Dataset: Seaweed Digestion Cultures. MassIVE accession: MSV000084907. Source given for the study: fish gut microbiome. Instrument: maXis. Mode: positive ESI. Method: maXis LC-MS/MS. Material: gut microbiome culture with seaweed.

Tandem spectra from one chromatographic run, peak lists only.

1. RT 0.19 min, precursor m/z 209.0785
# mass/charge  rel. int.
84.9598  999
98.9793  58
105.0027  112
110.0079  347
128.0176  217
128.9424  66
144.9292  158
144.9841  76
146.0287  61
154.9693  66
162.9911  81
164.9674  59
172.9328  122
182.9601  79
188.9207  250
190.9134  90
196.9456  187
206.9290  363

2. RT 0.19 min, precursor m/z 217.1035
# mass/charge  rel. int.
84.9597  836
108.9615  578
112.9666  287
126.9723  630
138.9716  343
144.9830  440
148.9857  368
154.9673  354
156.9574  293
162.9932  996
164.9830  368
172.9775  287
174.9675  541
182.9619  459
190.9872  569
192.9764  999
200.9714  452
210.9872  327

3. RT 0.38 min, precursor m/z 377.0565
# mass/charge  rel. int.
141.0026  111
159.0122  297
177.0217  208
195.0284  99
197.0240  98
213.0240  162
223.0094  276
231.0355  133
233.0412  83
241.0192  771
242.0206  111
243.0128  113
259.0284  999
260.0302  218
261.0276  166
277.0400  495
278.0361  89
279.0381  103

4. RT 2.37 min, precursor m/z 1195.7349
# mass/charge  rel. int.
85.0292  33
99.0437  17
109.0270  16
127.0383  56
145.0493  176
163.0600  432
289.0904  76
325.1115  999
326.1137  138
327.1200  33
451.1407  17
487.1646  154
488.1724  15
649.2267  67
650.2218  40
811.2784  21
812.2952  15

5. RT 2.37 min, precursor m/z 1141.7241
# mass/charge  rel. int.
85.0282  45
127.0403  80
145.0494  326
163.0594  579
164.0630  26
289.0959  71
325.1127  999
326.1151  141
327.1134  29
487.1631  130
488.1669  38
649.2175  104
650.2130  43
811.2718  51

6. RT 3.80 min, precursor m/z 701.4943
# mass/charge  rel. int.
644.0099  15
701.4944  999

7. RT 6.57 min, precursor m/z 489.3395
# mass/charge  rel. int.
80.9471  135
123.0414  63
135.0033  46
137.0571  45
138.9074  69
140.9049  70
198.8595  46
489.3393  999

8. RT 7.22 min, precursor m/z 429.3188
# mass/charge  rel. int.
80.9476  108
123.0792  51
138.9035  83
140.9036  52
196.8621  79
197.0763  54
209.0793  74
237.1110  41
254.8201  45
429.3170  999

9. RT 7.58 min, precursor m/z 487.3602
# mass/charge  rel. int.
80.9476  34
171.1010  11
196.8648  17
198.8616  25
256.8202  27
263.0471  104
264.0519  11
307.1638  12
319.1064  126
320.1120  20
375.1722  160
376.1740  44
431.2287  15
487.3598  999

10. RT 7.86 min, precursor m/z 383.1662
# mass/charge  rel. int.
111.0367  63
121.0601  75
129.0474  105
135.0784  52
209.0772  62
237.1084  108
324.3254  999
325.3290  110
381.3258  82

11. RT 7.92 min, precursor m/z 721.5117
# mass/charge  rel. int.
97.0639  45
123.0392  51
137.0584  55
197.0752  58
198.8621  57
216.9247  62
254.8220  73
256.8170  73
259.1234  45
721.5079  999

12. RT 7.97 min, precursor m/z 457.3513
# mass/charge  rel. int.
82.9427  26
109.1038  21
123.0406  32
137.0556  29
165.0526  24
197.0785  21
209.0756  32
457.3492  999

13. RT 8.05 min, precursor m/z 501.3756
# mass/charge  rel. int.
80.9487  94
179.0655  43
179.1027  52
195.0987  71
197.0786  81
237.1107  67
240.2304  38
501.3769  999

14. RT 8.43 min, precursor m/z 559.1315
# mass/charge  rel. int.
80.9490  15
121.0609  13
123.0410  37
124.0480  11
133.1013  12
137.0564  16
138.0330  12
195.1001  17
196.8643  18
197.0780  16
198.8570  18
206.8934  11
209.0802  12
223.0937  15
253.1055  26
285.0041  12
357.0674  14
559.1306  999

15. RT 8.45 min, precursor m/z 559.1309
# mass/charge  rel. int.
82.9452  57
121.0609  56
163.0677  60
165.0520  54
181.0797  79
198.8616  68
207.0596  56
211.0916  73
235.0974  63
271.1135  65
557.4009  79
559.1293  999

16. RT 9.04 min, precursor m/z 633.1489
# mass/charge  rel. int.
137.0545  66
151.0723  50
193.0829  74
195.0991  91
196.8678  64
197.0765  95
198.8624  46
211.0918  62
237.1084  64
239.0880  44
254.8270  43
283.1143  60
302.8044  49
323.1455  67
381.1869  71
631.4530  48
631.4963  56
633.1495  999

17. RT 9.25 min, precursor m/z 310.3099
# mass/charge  rel. int.
81.0710  390
86.0595  406
88.0762  394
94.0718  297
97.0997  667
102.0918  999
121.0995  336
124.0838  425
135.1154  421
163.0711  386
179.0678  741
251.1242  940
253.1018  351
268.3001  324

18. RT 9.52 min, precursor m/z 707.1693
# mass/charge  rel. int.
123.0400  42
137.0571  13
153.0509  13
193.0836  19
197.0782  44
209.0774  28
211.0959  15
221.1150  15
235.1295  23
237.1092  27
251.1253  17
262.1454  13
295.1206  14
295.1462  18
309.1320  17
356.0689  16
425.2057  15
707.1696  999

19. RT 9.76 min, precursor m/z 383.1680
# mass/charge  rel. int.
80.9477  63
121.0636  111
123.0427  148
135.0404  42
137.0567  73
179.1060  51
181.0834  56
193.0810  72
209.0796  92
223.0953  55
235.1292  67
237.1112  77
251.1245  59
323.1611  46
325.1638  44
340.3564  999
341.3587  253
381.1862  52

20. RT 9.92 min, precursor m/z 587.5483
# mass/charge  rel. int.
123.0415  63
181.0827  62
193.0798  29
195.1040  53
196.8649  30
197.0785  51
237.1062  47
237.1472  31
253.1027  41
295.1471  29
327.1381  27
341.1917  31
357.1549  28
529.4612  41
584.4566  29
585.2875  41
585.4813  198
587.5484  999

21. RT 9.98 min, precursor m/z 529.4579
# mass/charge  rel. int.
80.9472  30
123.0421  95
137.0571  51
179.0665  20
181.0834  23
183.0617  20
193.0809  28
197.0786  72
209.0773  59
211.0905  22
223.0945  43
237.1129  19
255.1202  20
267.1146  20
311.1489  26
527.2906  21
527.4463  137
529.4587  999

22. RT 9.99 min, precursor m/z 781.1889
# mass/charge  rel. int.
123.0412  88
137.0576  69
181.0818  37
195.0971  42
196.8676  34
197.0783  48
209.0766  45
211.0928  36
237.1085  92
253.1016  42
254.8270  37
256.8180  82
295.1517  29
307.1495  28
311.1455  28
367.1682  32
381.1863  50
781.1882  999

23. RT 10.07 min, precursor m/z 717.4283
# mass/charge  rel. int.
193.0829  97
197.0780  125
209.0775  121
211.0926  81
237.1089  78
254.8252  69
256.8207  71
295.1501  103
341.1548  70
497.2811  247
669.4043  645
670.4116  999
671.4144  505
672.4135  96
702.4052  307
703.4048  112
715.5762  74
717.4319  265

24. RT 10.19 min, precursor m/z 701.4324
# mass/charge  rel. int.
123.0406  209
137.0568  117
181.0831  104
195.0982  108
197.0773  116
211.0939  92
237.1091  101
251.1225  101
253.1048  87
256.8188  81
267.1201  89
341.1545  83
698.4843  105
698.9869  123
699.4890  145
699.5465  167
699.6099  103
701.4286  999

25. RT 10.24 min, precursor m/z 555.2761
# mass/charge  rel. int.
123.0409  999
137.0576  358
179.0680  661
181.0820  552
193.0838  415
195.0998  357
197.0772  636
209.0774  440
211.0914  341
223.0933  482
237.1083  998
253.1040  333
267.1205  354
295.1189  379
295.1534  329
311.1434  359
323.1482  329
553.2896  628

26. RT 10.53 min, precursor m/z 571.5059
# mass/charge  rel. int.
123.0409  120
137.0577  44
177.0887  38
179.0678  58
181.0831  87
197.0779  55
209.0774  73
237.1079  76
251.1236  61
253.1061  42
267.1202  48
293.1333  38
295.1566  43
311.1458  42
323.1451  39
569.3002  54
569.4909  56
571.5065  999

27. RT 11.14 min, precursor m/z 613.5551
# mass/charge  rel. int.
123.0415  154
125.0214  40
137.0565  75
181.0836  66
195.0979  66
209.0782  48
216.9212  82
226.9513  41
235.1292  46
237.1105  95
251.1276  38
253.1024  37
267.1198  47
283.1126  44
295.1526  81
311.1456  64
611.3064  68
613.5542  999

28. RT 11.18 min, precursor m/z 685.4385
# mass/charge  rel. int.
123.0411  73
137.0573  53
179.0676  25
181.0841  46
195.0989  35
197.0772  27
209.0783  58
216.9225  62
218.9182  40
226.9492  42
237.1104  53
253.1018  29
277.1398  24
323.1439  24
367.1696  27
385.1826  24
683.6031  48
685.4382  999

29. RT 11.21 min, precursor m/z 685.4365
# mass/charge  rel. int.
683.5962  7
685.4360  999

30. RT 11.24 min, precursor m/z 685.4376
# mass/charge  rel. int.
685.4368  999

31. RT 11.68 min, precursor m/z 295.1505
# mass/charge  rel. int.
90.9769  356
123.0412  92
137.0567  86
158.9652  182
179.0663  999
180.0693  103
193.0809  81
195.0979  116
221.1135  71
223.0913  121
235.0935  526
235.1278  185
237.1089  890
238.1083  66
254.2834  57
293.1338  217
293.1708  104
295.1504  232

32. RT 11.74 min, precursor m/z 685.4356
# mass/charge  rel. int.
123.0407  102
137.0573  49
158.9639  39
197.0787  30
209.0785  38
216.9221  95
218.9172  34
221.1148  35
226.9516  115
237.1108  94
253.1028  38
295.1530  39
309.1269  36
311.1423  56
323.1419  43
683.3290  31
683.6298  75
685.4379  999

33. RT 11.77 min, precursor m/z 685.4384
# mass/charge  rel. int.
123.0415  101
137.0568  45
158.9629  47
181.0858  76
193.0843  57
195.0982  80
209.0766  45
216.9223  110
218.9207  53
226.9495  111
237.1085  65
267.1185  43
295.1525  50
311.1430  40
323.1435  49
683.3568  36
683.6312  141
685.4360  999

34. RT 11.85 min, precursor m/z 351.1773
# mass/charge  rel. int.
80.9479  139
90.9754  251
123.0395  162
158.9635  130
179.0673  188
181.0809  113
193.0831  115
209.0759  92
221.1128  153
235.0931  428
235.1272  152
237.1108  339
251.1237  109
291.1558  162
293.1355  999
294.1364  114
349.1898  373
351.1729  606

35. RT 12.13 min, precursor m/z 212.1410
# mass/charge  rel. int.
91.0543  999
92.0582  58
109.1034  50
111.0789  95
129.0489  97
137.0945  110
147.0396  50
148.9765  52
150.9729  55
158.9707  69
162.9923  514
164.9891  58
165.0689  66
166.0781  89
170.1900  105
172.9874  229
174.9843  65
181.1019  53
